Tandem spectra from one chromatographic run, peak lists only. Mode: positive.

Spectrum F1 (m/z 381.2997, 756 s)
105.0686;0.044 107.9676;0.053 122.0935;0.054 172.1186;0.054 200.9517;0.041 211.1611;0.041 218.1060;0.051 322.2697;0.043 341.0347;0.045 381.2962;1.000

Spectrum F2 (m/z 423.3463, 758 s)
114.0521;0.138 162.9405;0.111 211.1351;0.103 230.2504;0.109 241.0958;0.115 337.1792;0.109 376.2947;0.113 378.8160;0.111 421.1753;0.107 423.3454;1.000

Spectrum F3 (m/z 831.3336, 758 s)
116.0526;0.078 140.1413;0.141 172.1149;0.370 184.0725;0.487 382.0605;0.079 439.1317;1.000 440.1341;0.275 441.1328;0.506 442.1338;0.164 455.1256;0.071

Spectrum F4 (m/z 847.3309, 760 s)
156.1376;0.146 172.1152;0.548 352.1047;0.111 416.1891;0.083 447.3578;0.132 455.1277;1.000 456.1264;0.277 457.1248;0.581 458.1246;0.159 847.3225;0.089

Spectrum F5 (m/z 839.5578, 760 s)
146.9825;0.095 172.1137;0.403 184.0739;0.225 270.9790;0.088 415.1847;0.788 416.1869;0.285 417.1780;0.205 447.3542;1.000 448.3590;0.314 449.3552;0.162

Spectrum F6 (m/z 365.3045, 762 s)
133.0974;0.027 149.0247;0.025 158.9670;0.025 159.1145;0.027 184.0769;0.025 221.2266;0.025 259.2524;0.028 279.2144;0.028 286.9626;0.027 365.3028;1.000

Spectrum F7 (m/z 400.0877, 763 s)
143.1223;0.130 145.1005;0.099 170.0170;0.100 173.0798;0.099 310.3090;1.000 311.3102;0.337 312.3125;0.115 356.1643;0.124 357.9807;0.104 378.0068;0.130

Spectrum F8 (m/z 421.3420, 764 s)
172.1158;0.167 254.2525;0.085 282.2782;0.053 299.9997;0.057 310.3090;0.178 318.0076;0.113 375.0992;0.056 382.0752;0.068 400.0894;0.065 421.3380;1.000

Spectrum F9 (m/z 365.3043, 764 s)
131.0915;0.071 145.0983;0.095 157.0954;0.067 171.1141;0.087 184.0785;0.078 323.2955;0.071 325.3031;0.073 363.2639;0.080 363.2949;0.067 365.3016;1.000

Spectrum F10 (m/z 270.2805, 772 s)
109.0976;0.119 157.1051;0.134 173.1338;0.123 175.1545;0.154 202.0337;0.125 204.0244;0.114 209.1560;0.128 226.0331;0.136 267.2702;0.119 270.2812;1.000

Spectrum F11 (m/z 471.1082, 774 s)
116.0529;0.317 172.1145;0.470 173.1184;0.097 200.9493;0.114 216.9267;0.076 227.0784;0.085 286.0518;0.081 431.1586;0.186 469.4602;0.144 471.1044;1.000

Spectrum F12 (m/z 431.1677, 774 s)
116.0538;0.088 158.9604;0.033 172.1147;0.273 204.0861;0.065 226.9522;0.088 227.0772;1.000 228.0811;0.111 229.0719;0.096 245.0871;0.077 431.1649;0.824

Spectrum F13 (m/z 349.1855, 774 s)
150.0567;0.034 173.1349;0.052 235.1535;0.052 309.2038;0.066 311.2298;0.049 331.8469;0.031 332.3147;0.034 349.1823;1.000

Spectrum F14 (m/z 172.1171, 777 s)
103.9504;1.000 116.0610;0.879 128.1416;0.576 140.9501;0.758 141.0706;0.545 172.1169;0.833

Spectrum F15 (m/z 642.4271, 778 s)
200.9564;0.045 226.9544;0.033 283.2857;0.027 349.2495;0.031 420.8976;0.029 438.2333;0.028 619.6943;0.030 632.4371;0.030 640.4401;0.033 642.4290;1.000

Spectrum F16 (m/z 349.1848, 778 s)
173.1365;0.061 264.2651;0.051 273.2632;0.047 285.0537;0.047 322.6837;0.046 328.1802;0.049 347.1698;0.049 347.2069;0.077 347.2941;0.050 349.1859;1.000

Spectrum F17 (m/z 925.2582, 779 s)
116.0533;0.257 172.1162;1.000 173.1196;0.268 330.0144;0.132 515.0811;0.449 516.0836;0.205 517.0859;0.696 519.0786;0.187 520.0804;0.146 857.5357;0.118

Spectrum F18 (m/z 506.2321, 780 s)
116.0502;0.122 172.9884;0.117 206.1219;0.073 302.1362;0.090 437.2465;0.066 457.3075;0.063 490.4202;0.066 503.4376;0.084 504.4498;0.135 506.2293;1.000

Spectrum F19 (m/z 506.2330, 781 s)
145.9024;0.162 172.1120;0.443 172.9898;0.157 193.0415;0.165 200.9486;0.167 320.2970;0.162 437.2299;0.157 467.3527;0.175 504.4499;0.311 506.2267;1.000

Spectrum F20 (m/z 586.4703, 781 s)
105.0756;0.075 210.1155;0.082 284.2933;1.000 285.2932;0.198 377.2057;0.092 399.2935;0.074 541.4139;0.087 564.0152;0.081 584.4154;0.101 586.4669;0.875

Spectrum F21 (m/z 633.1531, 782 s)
173.0753;0.133 256.2643;0.733 257.2677;0.090 329.2460;0.083 362.9275;0.126 598.4019;0.084 598.8956;0.199 599.3962;0.127 599.9117;0.120 633.1494;1.000

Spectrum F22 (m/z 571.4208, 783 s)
150.1277;0.116 173.0772;0.098 173.1531;0.103 256.2636;0.199 257.2641;0.105 282.2722;0.098 287.2762;0.111 531.2637;0.101 566.3806;0.118 571.4150;1.000

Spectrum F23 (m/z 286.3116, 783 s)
97.0679;0.132 163.1499;0.152 167.1417;0.229 173.1453;0.159 209.1962;0.141 216.2055;0.143 216.9230;0.134 217.2104;0.134 268.3036;0.141 286.3078;1.000

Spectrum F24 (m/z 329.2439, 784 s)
95.0860;0.070 119.0885;0.071 134.0957;0.071 145.1030;0.054 250.2645;0.064 268.3058;0.061 283.1859;0.055 286.2788;0.139 301.0931;0.061 329.2428;1.000

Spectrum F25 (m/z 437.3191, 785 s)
157.1001;0.116 172.1099;0.145 226.9556;0.122 373.2165;0.122 380.2040;0.108 435.2840;0.122 435.3180;0.182 435.3607;0.186 435.7372;0.108 437.3160;1.000

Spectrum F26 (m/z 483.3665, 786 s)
116.0535;0.297 172.1140;0.406 184.8839;0.202 186.1244;0.154 288.0358;0.171 300.0451;0.239 481.2304;0.161 481.2610;0.171 481.3503;0.252 483.3654;1.000

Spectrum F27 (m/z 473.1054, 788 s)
116.0537;0.137 135.0023;0.127 172.1162;0.753 173.1209;0.173 200.9537;0.318 286.0372;0.214 288.0318;0.127 471.1025;0.870 471.2485;0.186 473.1010;1.000

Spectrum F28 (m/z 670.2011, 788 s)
116.0512;0.203 172.1146;0.219 173.0826;0.124 226.9493;0.121 464.1062;0.136 466.1099;1.000 467.1119;0.329 468.1051;0.679 668.4602;0.141 670.2027;0.203

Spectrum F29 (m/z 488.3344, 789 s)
116.0545;0.027 128.9854;0.030 142.9415;0.030 226.9510;0.047 282.2891;0.027 292.9440;0.033 353.0838;0.027 448.3272;0.038 485.1160;0.037 488.3309;1.000

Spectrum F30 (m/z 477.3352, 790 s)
135.0006;0.078 184.8866;0.072 270.0298;0.138 351.1978;0.078 409.3135;0.073 474.1089;0.114 475.0926;0.247 475.3257;0.278 475.4083;0.141 477.3313;1.000

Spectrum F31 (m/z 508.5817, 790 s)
128.9537;0.075 135.0003;0.080 157.0901;0.101 172.1125;0.075 225.9972;0.101 312.2839;0.077 441.2173;0.080 471.0793;0.101 506.4681;0.129 508.5799;1.000

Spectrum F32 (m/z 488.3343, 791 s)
116.0524;0.028 226.9539;0.036 270.9738;0.040 352.8990;0.033 354.0419;0.032 449.1620;0.031 455.3199;0.031 486.4091;0.030 486.5037;0.055 488.3309;1.000

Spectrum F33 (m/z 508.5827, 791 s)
116.0551;0.086 135.0030;0.086 150.1274;0.131 218.9180;0.099 222.9796;0.086 256.2970;0.102 470.3391;0.091 492.5393;0.152 506.4779;0.126 508.5815;1.000

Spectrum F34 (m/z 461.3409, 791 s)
186.8837;0.117 205.0975;0.127 322.9775;0.121 359.2118;0.137 360.2136;0.131 394.8916;0.121 421.3140;0.137 459.2353;0.137 459.3185;0.272 461.3401;1.000

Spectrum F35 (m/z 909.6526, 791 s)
226.9590;0.112 247.8294;0.058 295.8876;0.064 329.0431;0.054 362.9406;0.061 462.3496;0.062 471.1095;0.060 478.3403;0.054 654.6364;0.054 909.6445;1.000

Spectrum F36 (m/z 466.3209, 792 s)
112.0420;0.057 187.1451;0.059 359.1971;0.212 360.2058;0.101 361.1960;0.072 463.3180;0.064 464.2156;0.081 464.3453;0.076 464.4247;0.203 466.3199;1.000

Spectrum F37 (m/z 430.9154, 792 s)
90.9765;0.207 125.1316;0.143 158.9598;0.259 226.9513;1.000 251.1774;0.130 294.9429;0.132 330.9956;0.126 425.0648;0.126 429.2190;0.120 429.3345;0.117

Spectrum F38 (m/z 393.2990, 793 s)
140.0534;0.024 149.0263;0.035 162.9558;0.016 167.0357;0.017 167.9888;0.015 168.9989;0.016 184.0718;0.015 281.1662;0.025 391.2806;0.018 393.2976;1.000

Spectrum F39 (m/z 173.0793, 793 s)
100.9591;0.059 117.9770;0.082 132.0777;0.078 134.0935;0.031 145.0791;0.060 173.0791;1.000

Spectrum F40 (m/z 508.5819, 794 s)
134.1119;0.062 150.1274;0.119 240.2623;0.067 270.3145;0.094 306.8845;0.070 315.0121;0.063 491.1434;0.064 491.1964;0.062 506.4655;0.062 508.5807;1.000

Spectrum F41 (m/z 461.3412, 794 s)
124.0896;0.143 265.9562;0.129 359.1966;0.119 393.2973;1.000 394.2992;0.192 419.3070;0.108 421.3103;0.133 458.3784;0.174 459.3226;0.249 461.3409;0.742

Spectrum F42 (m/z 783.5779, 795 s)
184.0720;0.021 281.1711;0.022 301.1401;0.065 393.2973;1.000 394.2993;0.182 395.3013;0.032 413.2672;0.486 414.2683;0.183 415.2717;0.030

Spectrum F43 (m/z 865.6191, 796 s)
393.2971;0.700 394.3032;0.220 475.3164;0.098 475.3869;0.156 477.3434;0.156 479.3534;0.119 495.2993;1.000 496.3032;0.376 497.3077;0.106 865.6235;0.270

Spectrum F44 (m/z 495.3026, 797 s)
158.9662;0.042 172.1178;0.045 226.9536;0.060 270.3259;0.039 310.3080;0.148 360.3226;0.072 381.3305;0.029 492.4433;0.029 493.3287;0.033 495.2983;1.000

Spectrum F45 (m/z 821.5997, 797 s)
146.9790;0.100 150.1269;0.112 184.0741;0.161 226.9504;0.099 270.9792;0.100 366.1340;0.107 452.3820;0.114 471.2469;0.110 776.6779;0.096 821.5946;1.000

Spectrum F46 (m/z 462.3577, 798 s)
149.1268;0.028 204.0831;0.030 226.9568;0.029 283.1657;0.027 358.3084;0.027 383.2913;0.027 441.1878;0.030 460.3357;0.032 460.3744;0.045 462.3528;1.000

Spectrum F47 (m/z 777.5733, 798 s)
124.9957;0.078 216.9209;0.103 244.9739;0.061 301.2071;0.065 471.2395;0.061 573.8480;0.073 640.8268;0.063 774.6127;0.068 775.6569;0.068 777.5656;1.000

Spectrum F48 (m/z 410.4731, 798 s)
109.1001;0.048 124.9957;0.045 173.1191;0.047 206.0979;0.071 208.0952;0.047 236.0566;0.082 239.1559;0.046 264.2625;0.047 364.3498;0.056 410.4723;1.000

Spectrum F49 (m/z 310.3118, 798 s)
107.9635;0.675 129.0893;0.738 130.1565;0.588 135.0029;0.725 165.1607;0.738 182.0776;0.713 216.1382;0.738 226.9494;0.788 243.9440;0.863 310.3086;1.000

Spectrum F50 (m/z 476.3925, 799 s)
135.0040;0.102 166.0837;0.083 174.1130;0.209 270.9839;0.075 308.3015;0.079 310.3109;0.110 473.2415;0.194 474.1017;0.183 474.2490;0.184 476.3894;1.000

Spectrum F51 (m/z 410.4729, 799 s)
95.0821;0.066 133.1066;0.075 184.0719;0.077 186.2167;0.071 216.9173;0.060 238.2674;0.105 242.2808;0.070 301.1415;0.060 369.7642;0.071 410.4711;1.000

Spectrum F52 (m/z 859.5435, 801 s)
66.0986;0.138 150.1285;0.260 158.9609;0.179 362.9201;0.297 455.8127;0.153 471.2565;0.148 542.4664;0.181 697.4921;0.175 856.7567;0.153 859.5386;1.000

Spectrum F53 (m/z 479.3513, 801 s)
140.1476;0.130 167.1386;0.130 204.0898;0.134 242.1322;0.172 439.1317;0.164 476.3325;0.235 476.3866;0.311 477.3326;0.653 477.4025;0.248 479.3480;1.000

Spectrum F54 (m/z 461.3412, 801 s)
135.0030;0.101 150.1278;1.000 151.1281;0.108 190.9237;0.111 200.9545;0.087 294.1238;0.090 393.2086;0.101 459.3165;0.209 459.3760;0.098 461.3421;0.777

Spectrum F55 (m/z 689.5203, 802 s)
150.1250;0.124 216.9233;0.062 329.9825;0.062 431.9198;0.069 670.3810;0.062 686.4399;0.107 686.5596;0.072 687.4325;0.089 687.6570;0.072 689.5152;1.000

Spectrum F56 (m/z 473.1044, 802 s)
116.0537;0.302 172.1144;0.638 173.1181;0.078 174.1105;0.102 200.9523;0.180 310.3108;0.087 342.1956;0.133 471.1064;1.000 471.2444;0.225 473.1036;0.910

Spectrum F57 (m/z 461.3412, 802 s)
150.0934;0.101 150.1287;0.347 191.0806;0.099 227.9492;0.103 242.2810;0.116 260.9860;0.112 291.0805;0.098 459.3171;0.526 459.4104;0.112 461.3373;1.000

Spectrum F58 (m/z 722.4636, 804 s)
135.0086;0.385 169.9653;0.227 226.9547;0.297 280.2699;0.207 447.9037;0.300 507.3297;0.373 533.3458;0.362 542.4909;0.280 685.4362;0.391 722.4560;1.000

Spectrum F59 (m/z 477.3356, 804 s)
107.9656;0.178 324.0945;0.172 435.2142;0.188 437.3300;0.194 439.1227;0.326 474.4097;0.313 475.1000;0.390 475.3287;0.480 475.3831;0.438 477.3321;1.000

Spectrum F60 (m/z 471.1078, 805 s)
116.0518;0.224 117.0558;0.078 172.1158;0.374 200.9516;0.128 429.2729;0.080 429.3106;0.062 430.2779;0.057 468.5417;0.163 469.3876;0.108 471.1053;1.000

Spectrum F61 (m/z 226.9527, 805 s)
90.9801;0.862 98.9555;0.785 116.9524;1.000 166.0649;0.862 168.1456;0.785 170.1547;0.800 185.1032;0.939 185.2034;0.892 196.1174;0.846 208.1700;0.800

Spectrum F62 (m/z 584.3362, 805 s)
150.1249;0.098 156.1389;0.202 172.1171;0.120 341.2618;0.173 363.2372;0.098 379.9247;0.143 395.2166;0.191 455.1814;0.159 582.3972;0.162 584.3315;1.000

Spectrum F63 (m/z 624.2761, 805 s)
216.9197;0.074 351.9547;0.088 415.9734;0.059 420.8847;0.093 455.9887;0.116 475.9986;0.065 477.9953;0.103 540.0076;0.100 558.0172;0.062 622.0298;1.000

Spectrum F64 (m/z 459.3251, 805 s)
135.0146;0.159 173.0826;0.117 200.9545;0.117 321.8590;0.123 393.2074;0.159 394.8898;0.133 456.4589;0.123 457.3083;0.333 457.3417;0.199 459.3253;1.000

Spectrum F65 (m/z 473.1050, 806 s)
116.0523;0.254 135.0008;0.106 172.1165;0.462 173.1143;0.106 174.1119;0.093 200.9521;0.156 471.1039;1.000 471.3369;0.097 471.4818;0.085 473.0994;0.946

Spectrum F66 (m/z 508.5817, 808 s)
128.1506;0.033 136.1130;0.042 256.2621;0.037 256.2937;0.041 270.9823;0.036 284.2947;0.065 469.2437;0.036 493.5549;0.035 506.4647;0.038 508.5800;1.000

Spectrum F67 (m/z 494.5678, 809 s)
99.1199;0.015 193.9607;0.016 243.2919;0.015 269.3143;0.015 270.3071;0.017 271.3201;0.016 284.8161;0.016 492.3131;0.020 492.4471;0.059 494.5655;1.000

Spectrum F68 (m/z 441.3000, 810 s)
150.1305;0.092 173.0800;0.152 218.1503;0.103 229.1535;0.092 242.1974;0.089 315.1738;0.145 421.3422;0.201 439.2831;0.152 439.3600;0.157 441.2969;1.000

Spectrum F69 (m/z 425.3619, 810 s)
172.1231;0.034 209.1360;0.037 218.9270;0.061 226.9482;0.055 233.9101;0.034 270.0256;0.044 285.0311;0.035 346.9592;0.036 423.1918;0.067 425.3620;1.000

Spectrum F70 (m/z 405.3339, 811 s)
135.0040;0.259 177.1304;0.133 204.9836;0.136 240.1716;0.140 249.9205;0.140 289.9171;0.177 362.3407;0.186 363.3493;0.186 403.3125;0.315 405.3292;1.000

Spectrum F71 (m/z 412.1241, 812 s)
107.9677;0.091 132.9874;0.091 184.0705;0.098 258.9165;0.158 369.3208;0.100 373.2438;0.103 410.3453;0.112 410.3752;0.173 410.4678;1.000 412.1292;0.089

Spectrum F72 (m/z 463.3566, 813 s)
135.0022;0.031 149.0215;0.037 210.1358;0.025 214.2466;0.035 240.2721;0.024 242.2469;0.038 242.2805;0.066 393.2048;0.030 461.3372;0.093 463.3539;1.000

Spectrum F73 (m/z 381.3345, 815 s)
110.0601;0.081 123.0829;0.086 158.9615;0.139 226.9487;0.098 231.2028;0.062 232.0115;0.062 306.2190;0.081 349.3381;0.103 357.9885;0.075 381.3310;1.000

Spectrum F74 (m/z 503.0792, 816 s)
216.9272;0.118 370.3619;0.125 417.2722;0.117 460.3256;0.243 461.3382;0.410 462.3445;0.172 463.3535;1.000 464.3577;0.398 501.3367;0.160 501.3919;0.150

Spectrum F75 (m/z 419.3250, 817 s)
127.1548;0.127 133.1036;0.065 149.0237;1.000 150.0277;0.211 167.0329;0.159 216.9216;0.100 238.1847;0.073 275.1614;0.101 293.1718;0.123 419.3272;0.373

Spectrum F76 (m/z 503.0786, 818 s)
181.0267;0.118 200.9519;0.109 210.0956;0.104 253.8815;0.100 437.3552;0.104 460.3215;0.182 461.3355;0.456 463.3578;1.000 464.3563;0.467 465.3637;0.182

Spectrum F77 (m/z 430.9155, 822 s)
129.9933;0.098 226.9535;1.000 241.1919;0.104 388.3529;0.508 389.0291;0.105 389.3597;0.130 390.3491;0.119 412.2828;0.102 428.3136;0.102 429.3158;0.107

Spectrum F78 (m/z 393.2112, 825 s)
107.9698;0.106 167.9951;0.165 169.9965;0.102 226.9558;0.185 283.2398;0.090 321.3168;0.094 350.2850;0.099 350.3483;0.094 353.1290;0.097 393.2102;1.000

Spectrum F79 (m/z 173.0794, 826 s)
135.1024;0.083 145.0732;0.050 147.0899;0.043 148.9762;0.035 158.0970;0.042 159.0925;0.059 160.1001;0.093 173.0783;1.000

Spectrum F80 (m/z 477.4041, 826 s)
135.0053;0.039 143.1164;0.096 189.0884;0.036 199.1798;0.361 200.1852;0.076 221.1616;0.073 250.0241;0.034 475.0950;0.033 475.3181;0.046 477.4037;1.000

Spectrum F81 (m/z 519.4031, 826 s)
135.0099;0.244 150.1286;0.432 184.8874;0.334 282.2794;0.376 283.2835;0.673 385.1913;0.244 431.3282;0.256 477.3401;0.241 479.3462;0.297 519.4007;1.000

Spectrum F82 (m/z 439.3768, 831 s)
199.1475;0.052 211.2047;0.052 234.0318;0.055 282.2792;0.054 323.2281;0.052 347.2743;0.052 419.2623;0.050 437.2333;0.185 437.3566;0.065 439.3739;1.000

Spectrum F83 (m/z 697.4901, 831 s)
150.1287;0.206 158.9666;0.150 223.1075;0.152 226.9557;0.249 324.1483;0.177 506.8990;0.161 643.4348;0.175 675.4351;0.154 695.4263;0.138 697.4833;1.000

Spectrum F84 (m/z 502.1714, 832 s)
172.1172;0.106 310.3036;0.117 461.3389;0.319 462.3452;0.113 463.3539;0.163 464.3624;0.083 499.2797;1.000 499.4051;0.097 500.2802;0.658 500.5207;0.101

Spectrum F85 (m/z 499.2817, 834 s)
158.9642;0.013 310.3116;0.042 311.3098;0.017 418.2779;0.011 457.3462;0.010 459.3257;0.014 461.3383;0.034 495.5781;0.013 496.5731;0.023 499.2784;1.000

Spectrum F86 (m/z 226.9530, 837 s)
90.9727;0.441 92.8866;0.459 111.1234;0.414 142.1267;0.577 143.9571;0.477 145.9554;0.459 158.9624;0.649 166.1599;1.000 169.0717;0.396 211.1006;0.622

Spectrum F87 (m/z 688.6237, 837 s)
150.1273;0.247 172.1126;0.124 226.9438;0.297 412.1708;0.191 499.1014;0.125 644.4576;0.135 685.3556;0.139 685.4363;0.172 686.4336;0.149 688.6234;1.000

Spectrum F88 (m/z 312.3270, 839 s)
107.9669;0.088 163.1007;0.067 175.0256;0.059 175.9562;0.054 226.9527;0.054 295.3232;0.067 298.1411;0.047 310.1355;0.050 310.3091;0.142 312.3258;1.000

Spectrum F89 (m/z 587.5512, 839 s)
150.1282;0.375 184.8813;0.075 213.0104;0.072 261.1307;0.070 285.2091;0.090 301.1486;0.094 513.4438;0.089 584.5934;0.070 585.4728;0.253 587.5450;1.000

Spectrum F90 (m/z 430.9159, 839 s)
90.9774;0.138 158.9631;0.345 159.1146;0.128 173.0303;0.140 226.9535;1.000 227.9574;0.268 252.8708;0.130 369.3933;0.167 412.3108;0.164 429.3076;0.271

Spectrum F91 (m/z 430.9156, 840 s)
158.9661;0.271 172.1152;0.122 217.1139;0.133 226.9512;1.000 227.9573;0.172 267.2054;0.124 341.3106;0.155 428.2095;0.118 428.3716;0.118 429.3127;0.170

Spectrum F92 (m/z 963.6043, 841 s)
116.0503;0.117 151.1289;0.117 226.9531;0.290 265.9569;0.130 659.3653;0.276 958.8887;0.120 959.6194;0.143 960.6743;0.122 961.6742;0.143 963.5963;1.000

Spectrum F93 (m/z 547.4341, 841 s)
133.1021;0.391 150.1269;0.936 151.1338;0.391 168.0766;0.442 200.9574;0.468 273.2642;0.365 544.4996;0.487 545.3649;0.827 545.4780;0.660 547.4321;1.000

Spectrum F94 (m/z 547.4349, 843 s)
150.1282;0.426 158.9614;0.328 228.2315;0.295 237.1442;0.312 284.2987;0.262 509.5634;0.340 544.5446;0.422 545.3600;0.631 545.5449;0.529 547.4308;1.000

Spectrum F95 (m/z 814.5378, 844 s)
150.1276;1.000 151.1321;0.187 184.0762;0.137 200.9516;0.122 270.9795;0.206 336.9319;0.127 406.9172;0.135 472.0625;0.131 745.3792;0.122 814.5295;0.736

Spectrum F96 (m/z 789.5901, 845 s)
150.1286;0.318 158.9673;0.188 200.9601;0.185 245.9811;0.182 477.2961;0.204 519.2001;0.185 583.8893;0.191 758.5094;0.185 785.5130;0.296 789.5836;1.000

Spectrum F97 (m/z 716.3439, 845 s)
116.0545;0.204 135.1093;0.233 150.1270;0.268 151.1301;0.236 212.1072;0.355 212.1310;0.220 356.1158;0.601 357.1168;0.259 713.6718;0.284 716.3407;1.000

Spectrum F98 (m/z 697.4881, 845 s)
127.0333;0.108 173.0748;0.103 240.1945;0.112 442.2455;0.121 461.3320;0.109 497.3095;0.170 651.6397;0.105 693.6019;0.132 695.5944;0.206 697.4847;1.000

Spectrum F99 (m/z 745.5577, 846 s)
135.0008;0.093 156.1389;0.094 226.9510;0.101 276.1935;0.101 369.1640;0.120 404.9129;0.110 434.9611;0.099 474.9559;0.109 702.9839;0.098 745.5558;1.000

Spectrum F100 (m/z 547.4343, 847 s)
115.0853;0.572 150.1303;0.428 282.0715;0.536 298.3482;0.485 381.3422;0.366 382.3457;0.526 544.5502;0.417 545.3724;0.825 545.4988;0.392 547.4282;1.000

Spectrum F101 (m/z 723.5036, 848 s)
150.1241;0.301 158.9652;0.142 184.1758;0.138 218.1073;0.157 226.9499;0.188 561.4453;0.155 721.4639;0.181 721.5845;0.146 721.6213;0.186 723.4949;1.000

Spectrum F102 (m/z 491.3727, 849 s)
150.1227;0.056 206.0964;0.065 208.8800;0.065 226.9462;0.115 242.2780;0.091 265.1858;0.056 354.8990;0.057 453.3648;0.062 489.3881;0.090 491.3703;1.000

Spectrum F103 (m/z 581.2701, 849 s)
116.0537;0.242 150.1300;0.245 172.1158;0.264 204.0928;0.117 226.9487;0.189 576.3667;0.118 578.3671;0.132 578.5964;0.147 578.6485;0.130 581.2690;1.000

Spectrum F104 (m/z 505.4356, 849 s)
172.1188;0.044 256.2964;0.055 310.3158;0.050 312.3184;0.047 461.3387;0.048 462.3344;0.062 463.3574;0.098 464.3648;0.047 465.3582;0.042 505.4350;1.000

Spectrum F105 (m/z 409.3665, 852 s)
135.0028;0.199 185.8922;0.107 202.9856;0.084 215.1742;0.090 232.1634;0.082 266.1818;0.074 270.9785;0.097 407.1870;0.077 407.3527;0.087 409.3641;1.000

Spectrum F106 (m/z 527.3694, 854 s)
210.0899;0.099 211.0978;0.066 226.9501;0.184 244.0776;0.207 355.2478;0.105 359.1931;0.081 524.5640;0.316 525.3309;0.075 525.5753;0.109 527.3681;1.000

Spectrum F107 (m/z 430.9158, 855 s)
150.1292;0.151 158.9635;0.533 167.9956;0.103 226.9506;1.000 227.9518;0.104 228.9570;0.103 362.9363;0.099 390.3691;0.168 429.3206;0.175 429.3955;0.103

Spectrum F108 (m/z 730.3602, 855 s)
135.0040;0.159 214.1039;0.195 217.1051;0.256 262.9413;0.154 342.1899;0.186 370.1330;0.844 430.9125;0.231 526.2683;0.179 728.7092;0.172 730.3561;1.000

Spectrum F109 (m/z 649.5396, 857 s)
125.1005;0.061 173.0723;0.064 323.2538;0.076 361.2346;0.104 646.4994;0.098 646.6067;0.071 647.3385;0.070 647.4516;0.075 647.5034;0.115 649.5365;1.000

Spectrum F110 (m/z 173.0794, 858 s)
128.0471;0.055 131.0689;0.048 135.1015;0.042 144.0803;0.054 145.0745;0.070 146.0836;0.107 148.9765;0.045 156.0818;0.049 159.0913;0.053 173.0792;1.000

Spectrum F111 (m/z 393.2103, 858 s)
129.9911;0.082 132.9875;0.069 172.1207;0.079 226.9521;0.075 242.2472;0.070 324.1810;0.082 381.3034;0.066 390.3612;0.066 391.1826;0.100 393.2108;1.000

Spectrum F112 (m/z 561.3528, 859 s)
150.1273;0.468 310.3090;0.675 372.2322;0.431 373.2307;0.178 374.2311;0.177 558.5595;0.418 559.3768;0.169 559.5086;0.183 559.5612;0.288 561.3491;1.000

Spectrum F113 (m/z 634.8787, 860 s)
136.1103;0.143 150.1281;1.000 151.1316;0.118 158.9657;0.135 226.9508;0.182 362.9268;0.269 594.4701;0.137 631.4199;0.089 632.1163;0.096 632.4626;0.105

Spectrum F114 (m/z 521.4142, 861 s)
150.1268;0.035 265.7989;0.032 270.2787;0.084 284.2959;0.066 310.3098;0.178 311.3132;0.041 326.3489;0.034 518.4752;0.064 519.3575;0.043 521.4106;1.000

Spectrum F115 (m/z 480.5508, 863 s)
156.1357;0.292 199.1803;0.460 228.2618;0.145 230.2536;0.145 433.3230;0.125 441.1632;0.125 478.3492;0.202 478.4387;0.361 478.5211;0.141 480.5476;1.000

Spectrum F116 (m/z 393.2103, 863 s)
197.9751;0.082 226.9477;0.140 226.9766;0.060 228.9026;0.066 284.3022;0.062 285.2157;0.079 305.1680;0.090 388.7892;0.070 391.1945;0.110 393.2080;1.000

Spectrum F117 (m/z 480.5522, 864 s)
217.0954;0.132 275.2316;0.130 311.3210;0.130 314.2494;0.145 420.3548;0.114 441.0124;0.165 441.2957;0.125 477.4785;0.226 478.4403;0.127 480.5516;1.000

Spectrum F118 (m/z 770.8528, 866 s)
134.9986;0.183 150.1284;0.344 151.1266;0.274 158.9616;0.314 226.9512;1.000 362.9253;0.249 430.9153;0.234 498.8980;0.206 566.8865;0.178 583.1598;0.163

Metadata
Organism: Streptococcus mitis
Acquired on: maXis
Material: biofilm extract
Data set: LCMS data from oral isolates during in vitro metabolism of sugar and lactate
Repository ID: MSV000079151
